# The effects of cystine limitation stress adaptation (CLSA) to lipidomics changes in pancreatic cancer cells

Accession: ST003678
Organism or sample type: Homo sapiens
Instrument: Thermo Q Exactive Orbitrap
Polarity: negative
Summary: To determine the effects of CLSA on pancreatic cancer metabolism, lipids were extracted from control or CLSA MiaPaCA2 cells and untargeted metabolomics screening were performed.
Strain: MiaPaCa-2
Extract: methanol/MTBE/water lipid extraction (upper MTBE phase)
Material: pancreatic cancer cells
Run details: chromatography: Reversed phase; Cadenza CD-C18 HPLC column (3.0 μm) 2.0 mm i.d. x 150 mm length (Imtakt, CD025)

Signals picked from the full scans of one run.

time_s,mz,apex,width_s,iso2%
911,323.1352,6.7e4,32,-
911,478.8738,6.5e4,34,-
911,547.2018,6.3e4,20,-
914,523.2398,6.0e4,90,-
916,872.5512,4.1e5,12,-
916,774.5342,2.2e5,39,-
916,242.1767,6.9e4,20,-
916,545.2599,5.3e4,53,-
916,279.1087,5.3e4,77,-
919,397.3331,5.8e5,12,-
919,443.3385,3.2e5,12,-
919,796.5187,3.0e5,15,-
919,159.1036,1.1e5,47,-
919,226.9665,9.9e4,32,-
922,898.5659,1.7e5,12,-
922,491.2505,7.3e4,65,-
922,263.0774,6.8e4,72,-
922,783.5430,6.7e4,15,-
922,151.0886,6.2e4,17,-
922,579.3040,5.4e4,68,-
922,401.9260,5.2e4,38,-
922,473.0049,4.8e4,24,-
926,610.4485,2.0e5,12,-
926,387.0268,1.1e5,43,-
926,605.2829,8.6e4,31,-
926,391.0016,7.4e4,46,-
926,399.1667,6.3e4,23,-
926,466.1936,6.2e4,22,-
926,465.0187,6.1e4,18,-
926,417.0174,6.0e4,63,-
926,383.0153,5.7e4,22,-
928,503.1756,1.2e5,19,-
928,431.1554,1.0e5,94,-
928,577.2880,8.4e4,68,-
928,579.2672,8.0e4,24,-
928,444.9733,7.6e4,29,-
928,363.1302,7.4e4,22,-
928,203.0345,6.0e4,41,-
928,549.2183,6.0e4,64,-
928,192.9294,5.8e4,31,-
